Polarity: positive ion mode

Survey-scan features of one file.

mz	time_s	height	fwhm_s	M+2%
159.964	443	1.6e1	13	-
401.155	444	5.4e1	4	-
432.095	444	3.0e1	4	-
474.114	445	1.5e1	5	-
130.012	447	2.0e1	8	-
112.020	448	2.9e1	19	-
111.986	448	2.5e1	6	-
251.122	451	4.9e1	4	-
294.119	451	4.1e1	4	-
211.128	451	5.1e1	5	-
287.057	451	2.2e1	5	-
283.056	452	7.5e1	4	-
121.107	452	1.6e1	8	-
105.074	452	1.5e1	3	-
123.121	452	2.2e1	10	-
583.306	453	2.7e1	2	-
996.369	454	1.6e1	5	-
686.401	455	7.4e1	3	-
489.329	455	6.5e1	4	-
133.105	455	4.6e1	6	-
135.118	455	4.6e1	2	-
625.431	455	4.2e1	5	-
607.420	455	3.6e1	5	-
696.342	455	3.5e1	4	-
313.224	455	3.1e1	4	-
699.379	455	2.7e1	3	-
131.087	455	1.4e1	3	-
159.119	455	7.7e1	5	-
481.282	455	6.3e1	5	-
167.142	455	3.6e1	5	-
596.262	455	3.6e1	5	-
376.289	455	3.5e1	6	-
667.388	455	1.3e1	4	-
1046.572	455	1.3e1	3	-
177.126	456	7.7e1	6	-
196.140	456	7.1e1	5	-
362.272	456	5.8e1	6	-
389.145	456	3.3e1	5	-
151.113	456	3.2e1	5	-
426.152	456	3.0e1	5	-
259.196	456	3.0e1	6	-
107.088	456	1.5e1	7	-
713.344	456	5.0e1	4	-
583.303	456	1.3e1	4	-
712.347	457	5.5e1	5	-
367.129	457	3.3e1	4	-
301.245	457	2.7e1	4	-
723.350	457	1.5e1	4	-
133.101	457	3.9e1	5	-
323.070	458	4.2e1	5	-
598.267	460	4.1e1	4	-
158.005	460	3.3e1	6	-
143.959	460	1.3e1	7	-
599.277	460	3.3e1	4	-
105.076	460	1.5e1	3	-
162.136	461	4.1e1	4	-
137.136	462	3.0e1	4	-
267.102	462	2.9e1	3	-
119.090	462	2.8e1	5	-
133.105	462	2.4e1	3	-
273.075	463	2.7e1	4	-
100.513	465	1.6e1	3	-
141.964	466	4.6e1	10	-
186.958	466	4.1e1	5	-
156.967	466	1.7e1	4	-
111.986	467	2.2e1	7	-
171.995	467	1.4e1	4	-
130.970	468	7.0e1	31	-
115.971	469	2.2e1	6	-
110.023	470	2.3e1	10	-
100.515	472	1.3e1	6	-
524.225	473	2.5e1	4	-
141.961	474	4.2e1	27	-
552.284	474	2.7e1	8	-
130.008	474	1.3e1	4	-
682.224	475	2.0e1	4	-
257.222	475	6.6e1	5	-
513.258	476	3.6e1	5	-
684.198	476	1.5e1	4	-
505.248	476	3.7e1	5	-
641.190	476	2.2e1	6	-
284.239	476	1.6e1	6	-
302.252	477	2.4e1	4	-
273.214	477	1.9e1	5	-
139.992	477	1.9e1	16	-
283.230	477	5.1e1	5	-
609.249	477	2.5e1	5	-
609.262	478	3.0e1	5	-
566.264	478	2.5e1	5	-
115.969	478	2.3e1	10	-
182.974	478	1.7e1	6	-
299.230	478	4.8e1	5	-
485.265	478	4.4e1	5	-
156.969	478	1.3e1	7	-
159.964	479	1.6e1	4	-
547.252	479	4.6e1	6	-
565.253	480	3.1e1	3	-
100.512	481	1.8e1	13	-
158.002	482	3.6e1	8	-
154.993	484	1.8e1	7	-
143.047	484	1.3e1	4	-
100.515	486	1.6e1	9	-
186.955	487	4.5e1	18	-
156.972	489	1.5e1	3	-
110.020	490	2.5e1	8	-
113.970	491	6.4e1	7	-
159.969	491	1.9e1	8	-
158.001	491	3.3e1	4	-
467.251	491	1.4e1	5	-
169.977	492	1.6e1	2	-
112.962	492	1.3e1	6	-
115.971	492	2.2e1	15	-
130.011	493	2.6e1	14	-
130.970	494	5.4e1	5	-
158.006	494	4.3e1	13	-
111.987	494	3.0e1	13	-
102.016	496	1.3e1	6	-
128.955	497	6.2e1	29	-
250.170	497	1.8e1	7	-
111.524	497	1.3e1	8	-
139.989	499	1.8e1	9	-
159.967	499	1.8e1	8	-
171.992	499	1.4e1	7	-
128.956	500	5.8e1	13	-
158.001	500	4.4e1	5	-
111.986	501	2.1e1	6	-
130.969	502	5.4e1	3	-
110.021	502	2.3e1	12	-
102.022	502	1.3e1	2	-
154.986	503	1.6e1	5	-
130.012	504	1.9e1	6	-
130.972	504	5.7e1	9	-
169.972	506	1.6e1	6	-
186.953	507	3.9e1	6	-
102.017	507	1.4e1	5	-
141.963	509	4.2e1	4	-
158.005	509	3.3e1	18	-
112.964	509	2.1e1	6	-
130.970	510	6.7e1	28	-
467.253	510	1.8e1	4	-
113.066	511	1.3e1	5	-
139.990	511	1.9e1	4	-
156.969	511	1.7e1	5	-
110.023	512	2.4e1	10	-
497.273	513	4.7e1	7	-
112.020	513	4.5e1	57	-
112.965	515	1.7e1	2	-
159.967	515	1.5e1	6	-
184.984	516	1.5e1	3	-
139.988	517	1.8e1	9	-
130.012	518	1.9e1	7	-
449.242	519	1.9e1	7	-
113.062	520	1.4e1	6	-
291.183	521	1.3e1	3	-
265.100	521	3.6e1	6	-
110.020	521	2.6e1	6	-
100.513	521	2.0e1	42	-
158.007	523	3.1e1	4	-
169.979	523	1.8e1	10	-
111.524	523	1.7e1	10	-
139.995	525	1.9e1	6	-
141.963	527	4.8e1	13	-
112.020	528	4.6e1	12	-
141.960	529	3.7e1	5	-
115.968	531	2.1e1	18	-
143.963	531	1.6e1	10	-
102.016	532	1.5e1	9	-
275.193	533	4.2e1	6	-
111.989	533	2.2e1	8	-
110.020	534	2.7e1	4	-
111.522	535	1.6e1	14	-
536.292	536	2.1e1	5	-
536.309	536	2.2e1	4	-
171.994	536	1.6e1	7	-
111.987	537	2.3e1	10	-
186.957	538	4.5e1	21	-
158.005	538	3.6e1	4	-
171.991	538	1.4e1	10	-
139.989	540	2.7e1	4	-
115.965	540	1.7e1	4	-
128.957	541	4.7e1	7	-
158.002	541	2.9e1	7	-
130.970	543	5.4e1	32	-
110.023	544	2.6e1	22	-
143.960	544	1.6e1	9	-
488.235	545	3.3e1	5	-
827.192	545	2.0e1	2	-
263.085	545	1.3e1	4	-
425.114	545	5.9e1	9	-
141.964	545	3.7e1	3	-
369.151	546	5.0e1	6	-
826.208	546	3.5e1	3	-
147.065	546	2.6e1	5	-
434.221	546	1.5e1	10	-
222.043	546	1.3e1	5	-
281.095	546	5.2e1	6	-
811.252	546	2.2e1	3	-
102.017	546	1.4e1	9	-
389.163	547	7.8e1	4	-
796.284	547	6.6e1	5	-
433.216	547	7.8e1	7	-
486.067	547	4.9e1	8	-
411.139	547	1.8e1	5	-
234.997	547	1.7e1	5	-
112.022	548	3.6e1	6	-
288.280	549	4.3e1	8	-
391.272	549	1.5e1	3	-
115.971	550	2.0e1	8	-
154.997	550	1.8e1	3	-
186.955	551	4.0e1	7	-
111.986	552	2.1e1	4	-
182.964	552	1.6e1	5	-
391.266	552	1.5e1	3	-
128.954	555	4.7e1	25	-
110.022	555	2.9e1	14	-
171.990	555	1.3e1	8	-
158.004	557	3.0e1	3	-
139.991	560	2.0e1	4	-
275.191	562	2.6e1	8	-
288.281	564	1.7e1	3	-
184.986	564	1.6e1	7	-
184.981	564	2.2e1	5	-
186.957	565	4.2e1	5	-
186.952	565	3.9e1	5	-
141.964	566	4.3e1	9	-
110.020	566	2.5e1	5	-
111.524	566	2.1e1	13	-
113.968	567	6.7e1	86	-
158.005	568	3.2e1	13	-
100.514	568	2.0e1	31	-
141.962	568	3.9e1	3	-
143.964	568	1.6e1	6	-
111.987	569	2.5e1	8	-
101.076	572	1.4e1	4	-
169.976	572	1.5e1	4	-
186.955	573	4.4e1	10	-
159.970	574	1.4e1	4	-
141.962	576	4.1e1	7	-
115.972	578	2.2e1	7	-
184.987	578	1.9e1	7	-
130.012	578	2.2e1	36	-
194.116	579	2.9e1	3	-
333.194	581	2.1e1	5	-
169.975	581	1.6e1	15	-
275.195	582	3.3e1	9	-
184.981	582	2.7e1	6	-
947.033	583	1.7e1	4	-
1191.006	584	2.4e1	5	-
115.971	584	1.5e1	4	-
955.208	584	1.3e1	7	-
1179.015	585	5.7e1	4	-
1179.770	585	5.3e1	4	-
947.432	585	2.0e1	3	-
1191.042	585	3.9e1	4	-
943.833	585	3.7e1	9	-
953.023	585	3.5e1	5	-
1190.755	585	1.7e1	4	-
154.995	585	1.6e1	3	-
1191.525	586	4.8e1	8	-
1180.052	586	3.1e1	5	-
944.632	586	2.2e1	8	-
1187.290	586	1.8e1	5	-
1179.287	586	7.2e1	12	-
943.428	586	4.0e1	11	-
944.229	586	3.5e1	9	-
333.202	586	1.9e1	4	-
954.425	586	1.7e1	7	-
948.638	586	1.5e1	3	-
186.960	587	4.2e1	7	-
130.971	587	5.7e1	21	-
141.963	587	4.9e1	16	-
1191.282	587	4.3e1	11	-
1183.308	587	2.1e1	5	-
1179.530	588	5.7e1	7	-
946.618	588	1.8e1	6	-
953.431	588	4.2e1	7	-
1180.281	588	2.5e1	7	-
154.990	588	2.0e1	11	-
1178.764	588	2.0e1	9	-
954.230	588	1.8e1	4	-
944.035	589	3.9e1	6	-
100.515	589	2.2e1	7	-
115.972	589	1.9e1	9	-
1179.030	589	4.8e1	10	-
1179.787	589	4.4e1	7	-
1179.550	590	5.7e1	5	-
953.626	590	3.5e1	11	-
1191.778	590	2.7e1	8	-
111.523	590	1.9e1	21	-
946.632	590	1.7e1	5	-
947.833	590	2.1e1	5	-
957.620	590	1.6e1	4	-
140.999	590	1.3e1	9	-
112.960	591	1.4e1	4	-
183.079	591	7.7e1	8	-
111.985	591	2.1e1	7	-
130.969	592	4.2e1	12	-
944.854	592	1.7e1	6	-
184.077	592	1.4e1	4	-
184.988	592	1.6e1	4	-
130.015	593	1.8e1	14	-
186.953	593	3.4e1	6	-
1191.026	593	2.0e1	3	-
184.087	593	1.3e1	4	-
128.955	597	5.2e1	14	-
387.179	597	2.0e1	7	-
139.991	599	2.3e1	4	-
115.969	599	2.5e1	11	-
113.969	600	5.1e1	32	-
158.005	600	3.4e1	23	-
143.961	600	1.6e1	8	-
110.023	601	3.3e1	33	-
604.315	601	1.3e1	5	-
460.244	602	6.0e1	9	-
437.171	602	2.4e1	7	-
111.986	603	1.7e1	5	-
446.224	603	4.9e1	3	-
130.968	604	3.3e1	7	-
318.287	605	7.1e1	8	-
186.959	605	3.5e1	6	-
139.992	606	2.5e1	7	-
115.968	608	1.7e1	4	-
186.954	611	3.4e1	5	-
139.995	611	3.1e1	5	-
184.983	611	2.1e1	11	-
141.962	612	3.9e1	2	-
130.009	612	1.9e1	13	-
277.208	613	2.2e1	9	-
111.523	613	1.9e1	9	-
111.991	614	1.6e1	6	-
731.236	616	7.4e1	9	-
704.267	616	2.8e1	5	-
368.624	616	1.5e1	6	-
366.129	616	6.6e1	3	-
158.004	616	3.5e1	12	-
415.200	616	1.4e1	5	-
677.325	617	5.6e1	7	-
706.278	617	3.4e1	3	-
368.132	617	4.6e1	3	-
130.971	617	4.0e1	7	-
366.635	617	2.2e1	5	-
182.968	617	2.1e1	4	-
732.232	618	2.7e1	7	-
702.292	619	2.4e1	6	-
573.192	619	1.3e1	4	-
113.016	619	1.3e1	7	-
368.125	620	3.5e1	6	-
141.962	620	4.8e1	8	-
100.513	620	2.4e1	33	-
569.190	621	1.9e1	4	-
678.334	621	2.0e1	4	-
366.128	622	4.2e1	4	-
571.196	622	2.6e1	2	-
704.285	622	2.2e1	3	-
115.966	622	2.0e1	6	-
515.295	622	3.3e1	3	-
130.972	624	3.4e1	10	-
139.992	624	2.8e1	5	-
110.020	626	2.3e1	12	-
113.968	627	4.9e1	21	-
492.243	627	3.6e1	5	-
618.190	627	1.3e1	5	-
141.964	627	4.5e1	16	-
213.142	628	1.5e1	6	-
158.961	628	7.7e1	2	-
115.968	628	2.0e1	5	-
1210.027	628	1.6e1	4	-
130.014	630	1.8e1	7	-
128.954	630	3.5e1	10	-
492.252	630	3.0e1	3	-
186.957	631	3.4e1	2	-
110.022	631	2.9e1	10	-
540.273	631	2.3e1	4	-
368.130	632	5.9e1	9	-
366.131	632	5.4e1	9	-
367.634	632	4.3e1	2	-
336.252	632	3.5e1	3	-
415.184	632	1.9e1	3	-
115.971	632	1.7e1	9	-
1375.583	633	6.7e1	4	-
677.325	633	6.2e1	3	-
243.203	633	5.8e1	5	-
708.363	633	5.3e1	3	-
660.323	633	4.1e1	2	-
722.378	633	3.7e1	4	-
593.213	633	3.4e1	7	-
1371.640	633	3.4e1	4	-
158.008	633	3.1e1	9	-
279.223	633	2.2e1	3	-
285.109	633	2.2e1	5	-
625.757	633	1.3e1	5	-
1043.433	633	4.3e1	3	-
569.194	633	3.4e1	5	-
709.343	633	2.9e1	5	-
1406.545	633	2.4e1	3	-
1044.919	633	2.2e1	8	-
369.121	633	2.2e1	4	-
1354.634	633	1.7e1	5	-
633.235	634	4.6e1	7	-
707.271	634	4.5e1	6	-
